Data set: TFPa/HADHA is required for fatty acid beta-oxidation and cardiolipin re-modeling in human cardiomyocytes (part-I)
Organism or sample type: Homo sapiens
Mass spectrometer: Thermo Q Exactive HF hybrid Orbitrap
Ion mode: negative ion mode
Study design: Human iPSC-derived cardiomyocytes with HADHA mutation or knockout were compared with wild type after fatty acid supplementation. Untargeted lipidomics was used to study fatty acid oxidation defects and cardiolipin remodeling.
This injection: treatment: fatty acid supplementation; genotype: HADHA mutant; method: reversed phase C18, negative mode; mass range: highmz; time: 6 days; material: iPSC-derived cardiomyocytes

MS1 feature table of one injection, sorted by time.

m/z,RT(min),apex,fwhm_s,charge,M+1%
1527.9472,8.41,3.9e5,3,-,-
1503.9053,8.41,3.1e5,3,1,87
1461.9885,8.41,1.8e5,4,1,85
1609.9581,8.41,1.2e5,4,1,91
1508.9380,8.42,1.5e5,4,-,-
1467.9279,8.42,1.6e5,4,-,-
1445.9467,8.44,3.8e6,4,1,86
1528.9525,8.44,3.6e5,4,-,-
1513.9329,8.44,1.7e5,4,1,86
1423.9659,8.44,1.6e7,5,1,86
1526.0079,8.44,1.4e5,7,-,-
1530.9259,8.45,3.7e5,5,-,-
1551.9188,8.49,1.8e5,6,-,-
1527.0171,8.49,1.4e5,6,-,-
1449.9804,8.49,8.6e7,4,1,89
1471.9614,8.49,1.2e7,6,1,93
1449.7667,8.49,5.6e5,4,1,78
1547.9472,8.49,5.5e5,6,1,90
1470.4619,8.49,2.3e5,4,-,-
1468.9532,8.49,2.2e5,3,2,157
1450.2569,8.49,1.9e5,5,2,231
1449.7047,8.49,1.9e5,5,-,-
1541.9514,8.49,1.6e5,7,1,42
1450.1945,8.49,6.1e5,4,1,84
1487.9241,8.49,2.2e5,7,1,92
1452.1586,8.49,1.8e5,4,-,-
1472.4665,8.49,1.3e5,2,-,-
1450.7069,8.50,1.6e5,2,-,-
1451.1539,8.52,2.3e5,5,-,-
1553.9663,8.53,1.1e6,5,1,88
1529.9207,8.53,4.8e5,9,-,-
1539.9460,8.53,4.2e5,7,1,84
1531.9154,8.53,3.1e5,10,-,-
1534.9510,8.53,2.6e5,8,1,77
1550.9022,8.53,2.2e5,5,-,-
1635.9654,8.53,2.1e5,4,1,79
1629.9456,8.53,1.7e5,5,1,90
1533.9255,8.53,1.2e5,6,-,-
1494.9423,8.54,2.4e5,9,-,-
1621.9576,8.54,1.6e5,6,-,-
1556.9417,8.55,5.3e5,9,-,-
1493.9407,8.55,2.8e5,8,-,-
1532.9210,8.55,2.0e5,4,-,-
1622.9557,8.55,1.9e5,2,-,-
1411.9655,8.55,1.8e5,6,-,-
1412.9706,8.56,1.4e5,6,-,-
1475.9960,8.59,1.4e7,5,1,90
1499.9847,8.59,1.9e6,6,-,-
1557.9388,8.59,3.7e5,8,1,54
1574.9706,8.59,1.6e5,5,-,-
1565.9638,8.59,1.6e5,6,1,98
1561.9747,8.59,1.3e5,6,-,-
1521.9724,8.59,1.3e5,6,-,-
1497.9773,8.61,4.0e6,5,1,92
1579.9825,8.61,4.9e5,5,1,99
1582.9592,8.61,3.0e5,5,1,78
1519.9582,8.61,1.8e5,5,1,90
1573.9690,8.61,1.6e5,5,-,-
1560.9701,8.61,1.4e5,6,-,-
1661.9893,8.61,1.3e5,4,1,102
1458.9892,8.61,1.2e5,4,-,-
1457.9871,8.61,1.3e5,5,-,-
1437.9814,8.64,5.3e5,5,1,92
1459.9661,8.64,1.9e5,5,1,87
1502.0128,8.71,2.9e6,4,1,96
1399.9651,8.71,1.0e6,6,1,85
1523.9943,8.71,9.6e5,4,1,94
1421.9479,8.71,3.6e5,6,1,80
1463.9987,8.71,2.3e5,5,1,94
1373.9493,8.71,1.5e5,6,1,80
1606.0033,8.71,1.2e5,4,1,89
1425.9814,8.77,5.4e6,4,1,87
1447.9627,8.77,1.5e6,5,1,87
1532.9388,8.79,4.5e5,8,-,-
1528.0266,8.79,2.7e5,5,1,90
1623.9680,8.79,1.3e5,7,-,-
1613.9361,8.79,1.2e5,6,-,-
1495.9604,8.80,2.7e5,8,1,92
1489.9464,8.80,1.2e5,5,-,-
1624.9752,8.80,1.2e5,8,-,-
1451.9963,8.81,3.4e7,5,1,90
1473.9772,8.81,7.9e6,5,1,93
1555.9818,8.81,9.2e5,5,1,87
1531.9356,8.81,4.5e5,8,-,-
1549.9629,8.81,3.6e5,5,1,80
1533.9356,8.81,3.5e5,8,1,61
1541.9642,8.81,3.0e5,6,1,94
1536.9696,8.81,2.5e5,6,1,83
1452.2106,8.81,2.4e5,5,1,74
1451.7817,8.81,2.3e5,4,-,-
1637.9895,8.81,2.1e5,7,-,-
1631.9700,8.81,1.5e5,7,1,101
1478.0112,8.86,6.1e6,5,1,91
1499.9932,8.86,1.7e6,5,1,87
1558.9591,8.86,5.0e5,7,1,78
1583.0016,8.86,2.2e5,4,-,-
1638.9950,8.86,1.7e5,7,-,-
1577.9687,8.86,1.2e5,8,1,97
1535.9396,8.86,1.2e5,8,-,-
1581.9994,8.88,2.0e5,5,-,-
1584.9746,8.91,1.4e5,6,1,79
1461.0066,8.91,1.4e5,7,-,-
1460.0033,8.92,1.6e5,7,-,-
1439.9987,8.94,1.5e5,6,1,88
1528.0198,8.99,1.2e5,8,-,-
1504.0299,9.01,7.0e5,7,1,92
1526.0120,9.01,2.4e5,7,1,94
1375.9668,9.08,1.2e5,8,-,-
1427.9983,9.11,2.5e6,5,1,88
1449.9795,9.11,8.6e5,6,1,91
1401.9816,9.11,6.1e5,6,1,86
1423.9644,9.11,2.2e5,6,1,83
1534.9562,9.11,2.1e5,6,1,72
1478.0045,9.13,9.5e5,7,-,-
1533.9544,9.14,1.9e5,6,-,-
1454.0134,9.15,4.9e6,6,1,89
1475.9944,9.15,1.6e6,6,1,92
1557.9994,9.15,2.2e5,4,1,89
1502.0107,9.19,4.5e5,6,1,87
1480.0287,9.19,1.2e6,7,1,88
1506.0449,9.24,1.5e5,10,1,91
1377.9833,9.38,1.4e5,6,-,-
1403.9989,9.40,8.7e5,5,1,86
1425.9814,9.40,3.1e5,6,1,86
1378.9867,9.40,1.2e5,5,1,51
1430.0151,9.43,4.6e5,6,1,86
1478.0120,9.44,1.9e5,6,-,-
1451.9968,9.44,1.9e5,7,1,86
1456.0303,9.45,5.3e5,6,-,-
1457.0341,9.47,4.4e5,6,1,50
1479.0159,9.47,1.7e5,6,-,-
1482.0454,9.48,1.4e5,7,1,89
1264.0293,11.91,1.5e5,3,1,90
1222.9146,12.02,2.5e5,12,1,95
1262.0124,12.05,2.3e5,2,1,100
1294.9513,12.13,1.3e5,15,1,104
1205.8881,12.14,2.2e5,12,1,103
1304.1683,12.15,8.7e5,2,1,103
1280.1238,12.15,4.0e5,2,1,97
1290.1527,12.15,4.0e5,2,1,99
1336.9995,12.15,1.4e5,15,1,100
1326.1892,12.18,1.6e5,2,1,109
1348.1863,12.21,1.2e6,2,1,110
1371.1396,12.21,1.1e6,20,-,-
1328.0903,12.21,6.0e5,18,1,106
1256.0508,12.21,5.3e5,16,1,99
1247.9333,12.21,3.6e5,12,1,105
1376.2182,12.21,2.1e5,2,1,53
1430.0960,12.21,1.9e5,18,-,-
1486.2270,12.21,1.8e5,23,1,58
1444.1801,12.21,1.8e5,20,1,60
1293.0304,12.21,1.6e5,13,-,-
1372.2300,12.22,2.9e6,2,1,108
1358.2145,12.22,1.4e6,2,1,104
1292.0279,12.26,1.6e5,13,-,-
1294.0282,12.26,1.4e5,13,-,-
1440.2939,12.26,2.0e6,2,1,112
1426.2784,12.26,9.4e5,2,1,113
1416.2495,12.26,7.4e5,2,1,114
1374.1435,12.28,1.7e5,20,-,-
1508.3563,12.31,4.9e5,2,1,118
1494.3408,12.31,2.4e5,2,1,115
1484.3144,12.31,1.7e5,2,1,109
1370.1372,12.33,1.0e6,20,-,-
1372.1405,12.33,7.7e5,20,1,53
1431.0990,12.33,2.0e5,18,1,77
1442.1774,12.33,1.9e5,20,1,119
1552.3039,12.33,1.7e5,21,-,-
1553.3066,12.40,2.2e5,12,1,78
1406.1148,12.40,1.9e5,5,1,106
1484.2240,12.40,1.8e5,23,1,123
1667.3937,12.40,1.2e5,22,-,-
1222.3148,12.45,5.5e5,4,1,88
1208.2998,12.45,5.3e5,3,1,90
1264.3612,12.48,4.5e5,3,1,98
1250.3457,12.48,4.4e5,3,1,97
1236.3302,12.48,2.1e5,4,1,94
1306.4082,12.52,4.2e5,3,1,100
1292.3925,12.52,3.8e5,3,1,100
1278.3771,12.52,1.8e5,4,1,92
1320.4240,12.53,1.5e5,4,1,102
1334.4392,12.54,3.0e5,4,1,101
1348.4549,12.55,2.8e5,4,1,106
1363.4740,12.57,1.3e5,3,-,-
1362.4704,12.58,1.3e5,3,-,-
1390.5014,12.59,2.8e5,4,1,107
1376.4860,12.59,2.6e5,3,1,106
1433.5524,12.62,2.1e5,5,-,-
1418.5336,12.62,1.8e5,5,1,112
1432.5491,12.63,1.9e5,4,-,-
1460.5800,12.64,1.4e5,4,1,108
1474.5959,12.65,1.2e5,4,1,124
